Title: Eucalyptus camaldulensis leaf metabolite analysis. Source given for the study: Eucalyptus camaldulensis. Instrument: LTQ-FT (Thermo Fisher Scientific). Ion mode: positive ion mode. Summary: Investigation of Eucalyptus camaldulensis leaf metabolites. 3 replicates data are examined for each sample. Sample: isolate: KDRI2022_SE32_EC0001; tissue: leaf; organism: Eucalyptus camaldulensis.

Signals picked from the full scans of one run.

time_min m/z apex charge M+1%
21.74 461.243 1.5e4 - -
21.74 466.198 1.4e4 - -
21.74 453.128 1.4e4 - -
21.74 386.197 1.2e4 - -
21.74 462.219 1.2e4 - -
21.74 427.197 1.1e4 - -
21.77 759.328 3.8e4 - -
21.77 754.372 2.5e4 - -
21.77 386.192 2.1e4 - -
21.77 830.404 1.9e4 - -
21.77 391.147 1.8e4 - -
21.77 403.197 1.3e4 - -
21.77 388.150 1.3e4 - -
21.77 610.250 1.2e4 - -
21.80 352.197 6.2e4 1 15
21.80 691.316 4.9e4 - -
21.80 725.322 3.3e4 - -
21.80 425.202 1.8e4 - -
21.80 335.170 1.5e4 - -
21.80 311.995 1.3e4 - -
21.80 799.359 1.3e4 - -
21.80 352.188 1.1e4 - -
21.83 465.195 5.8e4 - -
21.83 357.143 1.5e4 - -
21.87 460.239 7.1e4 - -
21.87 450.198 1.8e4 - -
21.87 377.178 1.6e4 - -
21.87 455.153 1.1e4 - -
21.90 308.001 5.0e4 - -
21.90 353.121 1.7e4 - -
21.90 323.164 1.5e4 - -
21.90 333.152 1.1e4 - -
21.96 377.179 3.0e4 1 20
21.96 502.120 1.4e4 - -
21.96 1086.166 1.1e4 - -
21.99 271.188 1.7e4 - -
21.99 810.902 1.7e4 - -
21.99 524.198 1.2e4 - -
22.02 529.154 1.2e4 - -
22.08 379.039 1.7e4 - -
22.08 317.157 1.1e4 - -
22.12 295.175 1.2e4 - -
22.18 333.152 1.9e4 - -
22.21 420.150 3.7e4 1 17
22.21 425.106 3.0e4 1 16
22.21 385.113 1.3e4 - -
22.24 366.211 2.6e4 - -
22.24 347.132 1.6e4 - -
22.24 342.176 1.5e4 - -
22.27 379.039 2.0e4 - -
22.30 609.272 1.5e4 - -
22.30 389.178 1.4e4 - -
22.33 371.158 3.7e4 - -
22.33 309.998 3.0e4 - -
22.33 373.184 2.7e4 1 15
22.33 433.139 2.7e4 - -
22.33 366.203 2.5e4 - -
22.33 719.348 2.2e4 - -
22.33 331.168 2.0e4 - -
22.33 697.365 1.9e4 - -
22.33 331.172 1.4e4 - -
22.33 426.197 1.1e4 - -
22.33 351.202 1.1e4 - -
22.36 235.097 1.7e4 - -
22.36 271.188 1.7e4 - -
22.36 605.342 1.6e4 - -
22.36 431.153 1.1e4 - -
22.42 311.995 1.8e4 - -
22.45 379.039 2.1e4 - -
22.45 411.126 1.4e4 - -
22.45 804.127 1.4e4 1 41
22.51 954.123 2.5e4 1 40
22.51 406.171 1.7e4 - -
22.54 937.097 2.9e4 1 45
22.54 309.998 2.7e4 - -
22.54 825.078 2.2e4 - -
22.54 959.078 1.7e4 1 49
22.54 317.121 1.6e4 - -
22.54 312.166 1.4e4 - -
22.54 508.538 1.3e4 - -
22.56 372.223 2.2e4 - -
22.59 433.169 1.7e4 - -
22.59 249.206 1.1e4 - -
22.59 380.022 1.1e4 - -
22.63 820.122 3.8e4 1 33
22.63 377.042 3.1e4 - -
22.63 501.195 2.7e4 - -
22.63 526.250 1.9e4 - -
22.63 496.240 1.8e4 - -
22.63 367.197 1.6e4 - -
22.63 271.188 1.4e4 - -
22.63 369.152 1.4e4 - -
22.69 389.179 2.8e4 - -
22.72 380.033 5.6e4 - -
22.72 531.205 2.5e4 - -
22.72 526.251 2.5e4 1 33
22.72 369.152 1.7e4 - -
22.72 428.213 1.3e4 - -
22.72 425.179 1.3e4 - -
22.72 420.223 1.2e4 - -
22.74 371.158 6.9e4 1 11
22.74 366.203 3.2e4 - -
22.74 235.096 1.7e4 - -
22.77 368.160 2.5e4 2 32
22.77 743.189 2.4e4 1 35
22.77 697.331 1.6e4 1 38
22.79 605.342 5.6e4 1 27
22.79 349.186 2.3e4 - -
22.79 331.176 2.1e4 - -
22.79 719.311 1.8e4 - -
22.79 781.319 1.4e4 - -
22.79 714.393 1.1e4 - -
22.81 743.166 4.9e4 1 30
22.81 433.139 3.9e4 - -
22.81 743.191 3.2e4 1 26
22.81 741.230 2.7e4 - -
22.81 1113.369 2.0e4 - -
22.81 765.146 1.4e4 1 29
22.81 313.165 1.4e4 - -
22.81 372.162 1.3e4 - -
22.81 351.202 1.3e4 - -
22.81 235.183 1.2e4 - -
22.81 1119.285 1.1e4 - -
22.81 721.364 1.1e4 - -
22.84 373.184 2.9e4 - -
22.88 356.097 3.9e4 - -
22.88 731.181 2.7e4 - -
22.88 709.199 2.6e4 - -
22.88 439.055 1.8e4 1 36
22.90 747.146 3.2e4 - -
22.90 480.082 1.4e4 - -
22.95 531.205 2.5e4 - -
22.95 377.168 1.8e4 - -
22.95 1157.191 1.7e4 1 74
22.98 372.223 5.2e4 1 18
22.98 403.158 2.5e4 - -
22.98 377.175 1.1e4 - -
23.00 355.196 1.3e4 - -
23.02 398.202 2.9e4 - -
23.02 427.122 1.8e4 - -
23.02 821.126 1.8e4 - -
23.02 422.166 1.5e4 - -
23.07 380.033 5.1e4 - -
23.07 303.142 4.2e4 - -
23.07 825.078 3.3e4 1 32
23.07 298.186 2.2e4 - -
23.07 501.088 1.6e4 - -
23.07 458.224 1.4e4 - -
23.07 462.051 1.4e4 - -
23.07 381.116 1.1e4 - -
23.10 820.123 4.6e4 - -
23.10 373.184 2.3e4 - -
23.10 627.157 1.9e4 - -
23.10 312.165 1.7e4 - -
23.10 351.202 1.6e4 - -
23.10 311.995 1.4e4 - -
23.13 317.121 4.2e4 - -
23.13 331.175 1.6e4 - -
23.13 820.076 1.1e4 1 43
23.13 605.341 1.1e4 - -
23.16 366.213 5.5e4 1 23
23.16 371.158 2.6e4 - -
23.16 665.300 2.3e4 - -
23.16 697.365 1.9e4 - -
23.16 366.203 1.4e4 - -
23.16 719.348 1.2e4 - -
23.18 312.166 3.7e4 - -
23.18 509.224 1.5e4 - -
23.28 465.234 2.4e4 - -
23.28 857.244 1.5e4 2 70
23.30 487.216 1.7e4 - -
23.33 452.163 6.4e4 1 21
23.33 315.071 3.7e4 - -
23.33 435.137 3.2e4 1 17
23.33 891.277 2.8e4 - -
23.33 463.179 1.9e4 - -
23.33 519.103 1.8e4 - -
23.33 691.306 1.4e4 - -
23.33 257.565 1.2e4 - -
23.35 886.321 2.9e4 - -
23.35 378.025 2.6e4 - -
23.35 435.157 2.5e4 - -
23.35 236.184 1.8e4 - -
23.35 271.188 1.6e4 - -
23.35 454.124 1.3e4 - -
23.35 1043.426 1.2e4 - -
23.38 811.922 1.8e4 - -
23.40 395.132 2.8e4 - -
23.40 390.176 2.3e4 - -
23.40 458.224 1.2e4 - -
23.42 349.184 1.1e4 - -
23.48 309.999 3.1e4 - -
23.51 652.116 2.2e4 - -
23.54 954.123 4.3e4 1 47
23.54 309.998 4.3e4 - -
23.54 937.097 4.1e4 1 43
23.54 959.079 3.5e4 1 41
23.54 376.028 3.1e4 - -
23.54 378.025 3.0e4 - -
23.54 377.042 2.9e4 - -
